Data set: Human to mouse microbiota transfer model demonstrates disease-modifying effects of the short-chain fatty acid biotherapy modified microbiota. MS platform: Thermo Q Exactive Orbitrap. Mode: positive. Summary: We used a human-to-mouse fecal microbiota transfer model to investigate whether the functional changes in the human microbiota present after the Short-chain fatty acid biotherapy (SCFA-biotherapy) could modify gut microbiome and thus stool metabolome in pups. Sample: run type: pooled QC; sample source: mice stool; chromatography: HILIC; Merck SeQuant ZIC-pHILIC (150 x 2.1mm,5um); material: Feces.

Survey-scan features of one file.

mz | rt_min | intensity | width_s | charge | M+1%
188.0383 | 9.40 | 1.7e6 | 14 | - | -
168.0330 | 9.40 | 1.6e6 | 15 | - | -
303.1350 | 9.40 | 1.5e6 | 19 | - | -
321.1580 | 9.42 | 1.8e6 | 14 | - | -
396.1926 | 9.42 | 1.7e6 | 23 | - | -
334.0931 | 9.43 | 3.2e6 | 18 | - | -
339.1545 | 9.43 | 2.7e6 | 118 | - | -
295.1580 | 9.43 | 2.6e6 | 18 | - | -
252.1086 | 9.43 | 2.1e6 | 25 | - | -
209.1183 | 9.43 | 1.4e6 | 18 | - | -
267.1208 | 9.43 | 1.3e6 | 34 | - | -
147.0849 | 9.43 | 1.3e6 | 15 | - | -
162.0765 | 9.45 | 2.9e6 | 43 | - | -
224.1035 | 9.45 | 2.7e6 | 21 | - | -
332.1340 | 9.45 | 2.2e6 | 37 | - | -
113.0347 | 9.45 | 1.5e6 | 18 | - | -
364.1388 | 9.45 | 1.2e6 | 16 | - | -
300.1069 | 9.45 | 1.2e6 | 52 | - | -
313.1530 | 9.45 | 1.2e6 | 9 | - | -
309.0966 | 9.45 | 1.1e6 | 13 | - | -
295.1044 | 9.46 | 1.5e6 | 18 | - | -
360.1292 | 9.46 | 1.4e6 | 26 | - | -
314.1225 | 9.48 | 4.7e6 | 36 | - | -
387.1757 | 9.48 | 3.4e6 | 38 | - | -
324.1446 | 9.48 | 3.1e6 | 41 | - | -
259.1125 | 9.48 | 3.1e6 | 16 | - | -
310.1501 | 9.48 | 2.1e6 | 21 | - | -
186.1131 | 9.48 | 1.7e6 | 17 | - | -
277.0857 | 9.48 | 1.4e6 | 20 | - | -
196.0835 | 9.48 | 1.3e6 | 15 | - | -
383.1459 | 9.48 | 1.3e6 | 52 | - | -
313.0902 | 9.48 | 1.2e6 | 82 | - | -
225.1238 | 9.49 | 3.7e6 | 17 | - | -
394.1621 | 9.49 | 1.9e6 | 18 | - | -
288.1248 | 9.49 | 1.6e6 | 25 | - | -
174.0225 | 9.49 | 1.3e6 | 19 | - | -
144.9825 | 9.49 | 1.2e6 | 61 | - | -
233.0923 | 9.49 | 1.2e6 | 17 | - | -
247.0819 | 9.51 | 1.7e6 | 29 | - | -
352.1397 | 9.51 | 1.5e6 | 18 | - | -
341.1341 | 9.51 | 1.3e6 | 75 | - | -
188.1288 | 9.51 | 1.3e6 | 42 | - | -
249.0864 | 9.51 | 1.2e6 | 62 | - | -
152.0710 | 9.52 | 4.5e6 | 23 | - | -
424.1811 | 9.52 | 1.2e6 | 34 | - | -
412.1626 | 9.52 | 1.1e6 | 20 | - | -
245.1501 | 9.54 | 2.5e6 | 17 | - | -
355.1859 | 9.54 | 2.3e6 | 19 | - | -
376.1601 | 9.54 | 1.9e6 | 23 | - | -
169.0500 | 9.54 | 1.1e6 | 17 | - | -
264.1103 | 9.55 | 2.3e6 | 34 | - | -
233.1136 | 9.55 | 1.9e6 | 64 | - | -
112.0395 | 9.57 | 5.3e6 | 13 | - | -
250.0939 | 9.57 | 1.2e6 | 25 | - | -
233.0662 | 9.57 | 1.1e6 | 11 | - | -
376.1877 | 9.57 | 1.1e6 | 10 | - | -
270.1335 | 9.58 | 5.6e6 | 65 | - | -
286.0929 | 9.58 | 1.7e6 | 25 | - | -
374.2064 | 9.58 | 1.5e6 | 24 | - | -
386.1446 | 9.58 | 1.3e6 | 61 | - | -
132.0659 | 9.58 | 1.2e6 | 18 | - | -
333.1159 | 9.58 | 1.2e6 | 16 | - | -
309.1446 | 9.60 | 4.1e6 | 19 | - | -
214.1192 | 9.60 | 2.3e6 | 45 | - | -
390.1878 | 9.60 | 1.8e6 | 21 | - | -
225.0978 | 9.60 | 1.2e6 | 19 | - | -
373.1611 | 9.60 | 1.2e6 | 23 | - | -
159.0769 | 9.60 | 1.0e6 | 14 | - | -
328.1611 | 9.61 | 3.4e6 | 20 | - | -
320.1976 | 9.61 | 1.6e6 | 19 | - | -
205.1188 | 9.63 | 3.4e6 | 30 | - | -
166.0504 | 9.63 | 1.6e6 | 29 | - | -
345.1661 | 9.63 | 1.5e6 | 66 | - | -
292.1662 | 9.63 | 1.1e6 | 14 | - | -
158.1180 | 9.64 | 5.2e6 | 18 | - | -
244.0820 | 9.64 | 1.7e6 | 43 | - | -
172.0610 | 9.64 | 1.3e6 | 18 | - | -
251.1397 | 9.64 | 1.2e6 | 34 | - | -
317.1345 | 9.64 | 1.1e6 | 79 | - | -
436.1836 | 9.66 | 2.9e6 | 22 | - | -
344.1833 | 9.66 | 2.4e6 | 29 | - | -
370.1630 | 9.66 | 1.8e6 | 20 | - | -
266.1139 | 9.66 | 1.7e6 | 20 | - | -
481.3032 | 9.66 | 1.6e6 | 18 | - | -
362.1807 | 9.66 | 1.3e6 | 26 | - | -
434.1664 | 9.66 | 1.2e6 | 34 | - | -
385.1726 | 9.66 | 1.0e6 | 10 | - | -
238.0828 | 9.68 | 4.7e6 | 16 | - | -
586.1775 | 9.68 | 2.6e6 | 29 | 1 | 39
254.1243 | 9.68 | 2.5e6 | 81 | - | -
217.0717 | 9.68 | 2.2e6 | 20 | - | -
359.2659 | 9.68 | 2.0e6 | 48 | - | -
371.1459 | 9.68 | 1.4e6 | 54 | - | -
360.2134 | 9.68 | 1.0e6 | 35 | - | -
238.0714 | 9.69 | 2.2e6 | 21 | - | -
318.1184 | 9.69 | 1.2e6 | 43 | - | -
239.1143 | 9.71 | 4.9e6 | 16 | - | -
177.0664 | 9.71 | 3.2e6 | 17 | - | -
170.0929 | 9.71 | 1.2e6 | 17 | - | -
205.0714 | 9.71 | 1.1e6 | 20 | - | -
264.1452 | 9.72 | 2.2e6 | 27 | - | -
330.2140 | 9.72 | 1.9e6 | 15 | - | -
212.1399 | 9.72 | 1.6e6 | 15 | - | -
404.1543 | 9.72 | 1.0e6 | 31 | - | -
210.1131 | 9.74 | 2.9e6 | 30 | - | -
100.0394 | 9.74 | 1.7e6 | 14 | - | -
235.1083 | 9.74 | 1.6e6 | 30 | - | -
377.1354 | 9.74 | 1.4e6 | 27 | - | -
310.1142 | 9.74 | 1.0e6 | 25 | - | -
138.0553 | 9.75 | 1.9e6 | 19 | - | -
392.1555 | 9.75 | 1.1e6 | 5 | - | -
212.1042 | 9.77 | 2.2e6 | 20 | - | -
329.1705 | 9.77 | 1.2e6 | 19 | - | -
333.1436 | 9.77 | 1.1e6 | 18 | - | -
416.1555 | 9.78 | 1.7e6 | 39 | - | -
319.1506 | 9.78 | 1.5e6 | 43 | - | -
134.0815 | 9.78 | 1.4e6 | 17 | - | -
309.1075 | 9.78 | 1.3e6 | 24 | - | -
203.1033 | 9.80 | 1.9e6 | 28 | - | -
259.0803 | 9.80 | 1.8e6 | 25 | - | -
299.1606 | 9.80 | 1.6e6 | 29 | - | -
245.0772 | 9.80 | 1.6e6 | 16 | - | -
191.1031 | 9.80 | 1.5e6 | 33 | - | -
336.1291 | 9.80 | 1.4e6 | 26 | - | -
253.1300 | 9.80 | 1.3e6 | 65 | - | -
168.0772 | 9.80 | 1.2e6 | 20 | - | -
421.1622 | 9.80 | 1.2e6 | 11 | - | -
253.1185 | 9.81 | 3.6e6 | 40 | - | -
164.0746 | 9.81 | 3.2e6 | 14 | - | -
196.1083 | 9.81 | 1.2e6 | 11 | - | -
410.1581 | 9.81 | 1.1e6 | 18 | - | -
211.0716 | 9.81 | 1.1e6 | 33 | - | -
154.0868 | 9.84 | 4.1e6 | 14 | - | -
237.1602 | 9.84 | 2.8e6 | 24 | - | -
248.1496 | 9.84 | 2.3e6 | 25 | - | -
202.0717 | 9.84 | 1.6e6 | 56 | - | -
118.0653 | 9.84 | 1.5e6 | 18 | - | -
364.1581 | 9.84 | 1.1e6 | 10 | - | -
154.0979 | 9.86 | 5.2e6 | 18 | - | -
292.1402 | 9.86 | 4.7e6 | 79 | 1 | 13
265.1916 | 9.86 | 4.6e6 | 30 | - | -
113.0347 | 9.86 | 2.0e6 | 19 | - | -
383.1817 | 9.86 | 1.9e6 | 13 | - | -
414.1397 | 9.86 | 1.8e6 | 27 | - | -
166.0749 | 9.86 | 1.2e6 | 8 | - | -
228.1071 | 9.86 | 1.1e6 | 19 | - | -
392.1823 | 9.87 | 3.7e6 | 20 | - | -
305.1712 | 9.87 | 3.6e6 | 21 | - | -
388.1605 | 9.87 | 1.1e6 | 37 | - | -
239.1031 | 9.89 | 2.4e6 | 34 | - | -
171.1132 | 9.89 | 2.4e6 | 62 | - | -
338.1444 | 9.89 | 1.9e6 | 6 | - | -
320.1344 | 9.89 | 1.8e6 | 17 | - | -
161.0924 | 9.89 | 1.5e6 | 16 | - | -
439.1724 | 9.89 | 1.3e6 | 12 | - | -
171.0656 | 9.89 | 1.0e6 | 27 | - | -
444.1872 | 9.90 | 1.6e6 | 21 | - | -
167.0378 | 9.92 | 3.5e6 | 28 | - | -
276.1083 | 9.92 | 2.6e6 | 77 | - | -
103.0543 | 9.92 | 2.3e6 | 14 | - | -
149.0601 | 9.92 | 2.0e6 | 11 | - | -
399.1777 | 9.92 | 1.9e6 | 20 | - | -
209.1289 | 9.92 | 1.3e6 | 45 | - | -
389.2406 | 9.92 | 1.3e6 | 31 | - | -
129.1049 | 9.93 | 3.9e6 | 13 | - | -
277.1171 | 9.93 | 3.1e6 | 22 | - | -
131.0494 | 9.93 | 1.8e6 | 14 | - | -
368.1343 | 9.93 | 1.5e6 | 27 | - | -
410.1310 | 9.93 | 1.2e6 | 11 | - | -
392.1569 | 9.93 | 1.1e6 | 13 | - | -
250.0731 | 9.93 | 1.0e6 | 13 | - | -
309.1810 | 9.95 | 4.2e6 | 17 | - | -
167.0824 | 9.95 | 2.9e6 | 13 | - | -
232.1298 | 9.95 | 2.1e6 | 40 | - | -
415.1730 | 9.95 | 1.2e6 | 18 | - | -
270.1098 | 9.96 | 3.5e6 | 22 | - | -
183.0770 | 9.96 | 2.1e6 | 37 | - | -
207.0799 | 9.96 | 1.4e6 | 16 | - | -
332.1709 | 9.96 | 1.4e6 | 24 | - | -
421.3068 | 9.96 | 1.2e6 | 25 | - | -
404.1546 | 9.96 | 1.1e6 | 24 | - | -
208.0833 | 9.98 | 2.1e6 | 22 | - | -
168.0919 | 9.98 | 1.7e6 | 15 | - | -
187.0912 | 9.98 | 1.5e6 | 15 | - | -
382.1703 | 9.98 | 1.1e6 | 19 | - | -
312.1101 | 9.99 | 3.8e6 | 36 | - | -
175.1233 | 9.99 | 3.0e6 | 16 | - | -
126.0664 | 9.99 | 2.4e6 | 15 | - | -
239.1394 | 9.99 | 2.1e6 | 22 | - | -
229.1437 | 9.99 | 1.7e6 | 11 | - | -
247.1547 | 9.99 | 1.6e6 | 9 | - | -
243.1069 | 9.99 | 1.5e6 | 36 | - | -
211.1335 | 9.99 | 1.3e6 | 10 | - | -
418.1715 | 9.99 | 1.2e6 | 10 | - | -
280.1045 | 9.99 | 1.2e6 | 48 | - | -
541.3398 | 10.01 | 3.7e6 | 47 | - | -
406.1500 | 10.01 | 3.0e6 | 16 | 1 | 32
201.0959 | 10.01 | 2.1e6 | 16 | - | -
257.1503 | 10.01 | 1.5e6 | 23 | - | -
148.1124 | 10.01 | 1.5e6 | 14 | - | -
397.1621 | 10.01 | 1.3e6 | 56 | - | -
306.1338 | 10.01 | 1.0e6 | 5 | - | -
381.1659 | 10.02 | 2.1e6 | 35 | - | -
219.1137 | 10.02 | 1.1e6 | 14 | - | -
206.0664 | 10.04 | 4.2e6 | 15 | - | -
190.0982 | 10.04 | 3.7e6 | 14 | - | -
230.9939 | 10.04 | 1.4e6 | 12 | - | -
255.1080 | 10.04 | 1.2e6 | 25 | - | -
497.1347 | 10.04 | 1.1e6 | 12 | - | -
238.1552 | 10.04 | 1.0e6 | 17 | - | -
329.1335 | 10.05 | 2.2e6 | 16 | - | -
335.1457 | 10.07 | 1.6e6 | 57 | - | -
129.0549 | 10.07 | 1.6e6 | 16 | - | -
193.0978 | 10.07 | 1.5e6 | 29 | - | -
354.1668 | 10.07 | 1.4e6 | 15 | - | -
266.1246 | 10.07 | 1.3e6 | 34 | - | -
378.1188 | 10.08 | 1.4e6 | 67 | - | -
145.0498 | 10.08 | 1.1e6 | 23 | - | -
224.1143 | 10.10 | 4.0e6 | 22 | - | -
304.1656 | 10.10 | 3.6e6 | 26 | - | -
450.1610 | 10.10 | 3.4e6 | 19 | - | -
426.2243 | 10.10 | 3.1e6 | 23 | - | -
238.0940 | 10.10 | 2.6e6 | 23 | - | -
294.1201 | 10.10 | 2.5e6 | 48 | - | -
335.0958 | 10.10 | 1.6e6 | 20 | - | -
172.1085 | 10.10 | 1.4e6 | 21 | - | -
349.1395 | 10.10 | 1.3e6 | 39 | - | -
371.1813 | 10.10 | 1.3e6 | 67 | - | -
260.1495 | 10.11 | 4.8e6 | 25 | - | -
186.1131 | 10.11 | 2.8e6 | 15 | - | -
279.1709 | 10.11 | 1.9e6 | 16 | - | -
137.0270 | 10.11 | 1.8e6 | 32 | - | -
300.1575 | 10.11 | 1.1e6 | 15 | - | -
245.1130 | 10.13 | 5.6e6 | 52 | - | -
195.0881 | 10.13 | 3.2e6 | 15 | - | -
200.1288 | 10.13 | 2.8e6 | 15 | - | -
355.1502 | 10.13 | 1.8e6 | 40 | - | -
306.1347 | 10.13 | 1.2e6 | 15 | - | -
201.1065 | 10.13 | 1.2e6 | 11 | - | -
401.1932 | 10.13 | 1.1e6 | 13 | - | -
337.1390 | 10.14 | 4.4e6 | 15 | - | -
256.1289 | 10.14 | 1.5e6 | 11 | - | -
268.0815 | 10.14 | 1.5e6 | 103 | - | -
267.0971 | 10.14 | 1.4e6 | 57 | - | -
415.1825 | 10.14 | 1.3e6 | 7 | - | -
203.1438 | 10.14 | 1.2e6 | 10 | - | -
216.1344 | 10.14 | 1.2e6 | 38 | - | -
114.0664 | 10.16 | 4.7e6 | 15 | - | -
243.0875 | 10.16 | 3.3e6 | 29 | - | -
159.0281 | 10.16 | 2.5e6 | 10 | - | -
199.1083 | 10.16 | 2.1e6 | 21 | - | -
565.1563 | 10.16 | 1.5e6 | 33 | - | -
198.1242 | 10.16 | 1.3e6 | 17 | - | -
282.0980 | 10.17 | 1.7e6 | 24 | - | -
352.1524 | 10.17 | 1.6e6 | 7 | - | -
138.0433 | 10.17 | 1.5e6 | 13 | - | -
375.1766 | 10.17 | 1.3e6 | 78 | - | -
330.1539 | 10.17 | 1.3e6 | 50 | - | -
281.1122 | 10.19 | 3.2e6 | 32 | - | -
307.1320 | 10.20 | 5.1e6 | 13 | - | -
364.1366 | 10.20 | 4.3e6 | 10 | - | -
457.2019 | 10.20 | 1.4e6 | 8 | - | -
358.1630 | 10.22 | 2.7e6 | 40 | - | -
222.0879 | 10.23 | 3.8e6 | 24 | - | -
276.1999 | 10.23 | 2.1e6 | 16 | - | -
250.0804 | 10.23 | 1.5e6 | 16 | - | -
243.0976 | 10.23 | 1.3e6 | 67 | - | -
160.0608 | 10.23 | 1.3e6 | 15 | - | -
194.1181 | 10.23 | 1.3e6 | 41 | - | -
113.0478 | 10.23 | 1.3e6 | 17 | - | -
362.1075 | 10.25 | 1.5e6 | 16 | - | -
365.1360 | 10.25 | 1.2e6 | 14 | - | -
454.1943 | 10.25 | 1.1e6 | 5 | - | -
542.3429 | 10.26 | 1.5e6 | 44 | - | -
233.0661 | 10.28 | 1.2e6 | 21 | - | -
184.1087 | 10.28 | 1.1e6 | 16 | - | -
308.1129 | 10.28 | 1.0e6 | 28 | - | -
431.1785 | 10.29 | 3.4e6 | 16 | 1 | 34
245.1499 | 10.29 | 2.7e6 | 17 | - | -
218.0928 | 10.29 | 2.7e6 | 19 | - | -
266.1869 | 10.29 | 1.7e6 | 20 | - | -
453.1598 | 10.29 | 1.5e6 | 13 | - | -
223.0719 | 10.31 | 5.7e6 | 15 | 1 | 15
365.1560 | 10.31 | 4.3e6 | 34 | - | -
178.0615 | 10.31 | 4.1e6 | 16 | - | -
274.0926 | 10.31 | 3.7e6 | 44 | - | -
192.1236 | 10.31 | 2.8e6 | 18 | - | -
226.1189 | 10.31 | 2.8e6 | 15 | - | -
199.0718 | 10.31 | 1.7e6 | 15 | - | -
491.2508 | 10.31 | 1.6e6 | 15 | - | -
206.0454 | 10.31 | 1.3e6 | 12 | - | -
249.1082 | 10.31 | 1.2e6 | 31 | - | -
342.1554 | 10.31 | 1.0e6 | 11 | - | -
318.1670 | 10.33 | 2.4e6 | 18 | - | -
306.1554 | 10.33 | 1.8e6 | 21 | - | -
447.2169 | 10.33 | 1.7e6 | 15 | - | -
196.0045 | 10.33 | 1.5e6 | 14 | - | -
266.1749 | 10.33 | 1.4e6 | 29 | - | -
204.0076 | 10.33 | 1.1e6 | 6 | - | -
284.1613 | 10.33 | 1.1e6 | 25 | - | -
407.1828 | 10.34 | 1.4e6 | 15 | - | -
424.1823 | 10.34 | 1.4e6 | 49 | - | -
197.1012 | 10.34 | 1.1e6 | 16 | - | -
236.1497 | 10.34 | 1.1e6 | 22 | - | -
212.1041 | 10.36 | 3.3e6 | 17 | - | -
406.1815 | 10.36 | 2.3e6 | 33 | - | -
277.1402 | 10.36 | 2.1e6 | 25 | - | -
303.1809 | 10.36 | 1.2e6 | 28 | - | -
219.0975 | 10.36 | 1.2e6 | 36 | - | -
364.1594 | 10.36 | 1.1e6 | 33 | - | -
141.1138 | 10.36 | 1.1e6 | 115 | - | -
115.0867 | 10.37 | 4.4e6 | 13 | - | -
328.1244 | 10.37 | 2.1e6 | 15 | - | -
218.0487 | 10.37 | 1.7e6 | 14 | - | -
181.0975 | 10.37 | 1.5e6 | 17 | - | -
165.0762 | 10.37 | 1.3e6 | 45 | - | -
350.1235 | 10.37 | 1.2e6 | 25 | - | -
309.1445 | 10.39 | 3.4e6 | 25 | - | -
167.5995 | 10.39 | 3.0e6 | 15 | - | -
306.1816 | 10.39 | 1.7e6 | 16 | - | -
334.1916 | 10.39 | 1.5e6 | 16 | - | -
304.1202 | 10.39 | 1.4e6 | 20 | - | -
346.1627 | 10.39 | 1.0e6 | 10 | - | -
316.1382 | 10.39 | 1.0e6 | 21 | - | -
286.1415 | 10.40 | 2.9e6 | 34 | - | -
325.1392 | 10.40 | 2.7e6 | 30 | - | -
157.0613 | 10.40 | 1.5e6 | 24 | - | -
320.1444 | 10.42 | 2.4e6 | 7 | - | -
305.1166 | 10.42 | 1.9e6 | 16 | - | -
294.0963 | 10.42 | 1.5e6 | 25 | - | -
248.1029 | 10.42 | 1.1e6 | 14 | - | -
322.1400 | 10.43 | 3.3e6 | 17 | - | -
138.0188 | 10.43 | 1.4e6 | 15 | - | -
178.1079 | 10.43 | 1.3e6 | 14 | - | -
486.3039 | 10.43 | 1.2e6 | 21 | - | -
171.0770 | 10.43 | 1.1e6 | 8 | - | -
398.1444 | 10.45 | 3.3e6 | 25 | - | -
323.1240 | 10.45 | 3.1e6 | 24 | - | -
321.1447 | 10.45 | 1.4e6 | 48 | - | -
215.1393 | 10.45 | 1.1e6 | 25 | - | -
260.1611 | 10.46 | 4.5e6 | 15 | - | -
155.0456 | 10.46 | 1.9e6 | 9 | - | -
132.0918 | 10.46 | 1.7e6 | 12 | - | -
314.1377 | 10.46 | 1.6e6 | 32 | - | -
346.1487 | 10.46 | 1.5e6 | 5 | - | -
401.1669 | 10.46 | 1.5e6 | 19 | - | -
329.1472 | 10.46 | 1.4e6 | 26 | - | -
321.1068 | 10.46 | 1.3e6 | 19 | - | -
335.1649 | 10.46 | 1.1e6 | 9 | - | -
239.1142 | 10.48 | 2.9e6 | 22 | - | -
366.1401 | 10.48 | 2.1e6 | 9 | - | -
326.1827 | 10.48 | 1.5e6 | 15 | - | -
343.1998 | 10.48 | 1.3e6 | 10 | - | -
334.1493 | 10.48 | 1.1e6 | 16 | - | -
341.1704 | 10.49 | 3.7e6 | 12 | 1 | 25
253.1185 | 10.49 | 3.5e6 | 19 | - | -
243.6558 | 10.49 | 1.9e6 | 18 | - | -
289.1187 | 10.49 | 1.6e6 | 12 | - | -
145.1056 | 10.49 | 1.3e6 | 10 | - | -
271.1652 | 10.49 | 1.0e6 | 10 | - | -
188.1036 | 10.51 | 2.9e6 | 16 | - | -
370.1620 | 10.51 | 2.5e6 | 19 | - | -
343.1442 | 10.51 | 2.2e6 | 16 | - | -
221.0927 | 10.51 | 2.0e6 | 35 | - | -
92.1103 | 10.51 | 1.9e6 | 15 | - | -
204.1644 | 10.51 | 1.5e6 | 25 | - | -
475.1935 | 10.51 | 1.4e6 | 15 | - | -
483.2480 | 10.51 | 1.3e6 | 20 | - | -
440.2115 | 10.51 | 1.2e6 | 15 | - | -
250.0725 | 10.51 | 1.0e6 | 17 | - | -
247.0814 | 10.51 | 1.0e6 | 6 | - | -
204.0504 | 10.52 | 3.4e6 | 8 | - | -
236.1032 | 10.52 | 2.4e6 | 19 | - | -
141.0752 | 10.52 | 2.0e6 | 7 | - | -
189.1240 | 10.52 | 1.4e6 | 15 | - | -
179.0821 | 10.52 | 1.4e6 | 24 | - | -
417.2010 | 10.52 | 1.2e6 | 17 | - | -
348.1773 | 10.54 | 2.5e6 | 17 | - | -
331.0994 | 10.54 | 1.2e6 | 22 | - | -
142.0865 | 10.54 | 1.2e6 | 18 | - | -
234.0878 | 10.54 | 1.1e6 | 34 | - | -
347.0951 | 10.55 | 4.0e6 | 17 | - | -
456.2088 | 10.55 | 3.3e6 | 11 | - | -
391.1863 | 10.55 | 1.7e6 | 9 | - | -
370.2067 | 10.55 | 1.6e6 | 18 | - | -
198.1133 | 10.55 | 1.4e6 | 18 | - | -
263.1324 | 10.55 | 1.4e6 | 38 | - | -
399.2082 | 10.55 | 1.3e6 | 16 | - | -
504.1694 | 10.55 | 1.2e6 | 15 | - | -
333.1655 | 10.55 | 1.2e6 | 15 | - | -
238.1290 | 10.55 | 1.1e6 | 17 | - | -
323.1435 | 10.55 | 1.1e6 | 18 | - | -
295.1286 | 10.57 | 3.9e6 | 35 | - | -
256.1295 | 10.57 | 3.2e6 | 13 | - | -
219.1343 | 10.57 | 1.3e6 | 13 | - | -
374.2171 | 10.57 | 1.3e6 | 15 | - | -
204.0671 | 10.58 | 5.0e6 | 28 | - | -
204.1130 | 10.58 | 3.4e6 | 11 | - | -
359.1577 | 10.58 | 2.7e6 | 9 | - | -
114.0551 | 10.58 | 2.7e6 | 42 | - | -
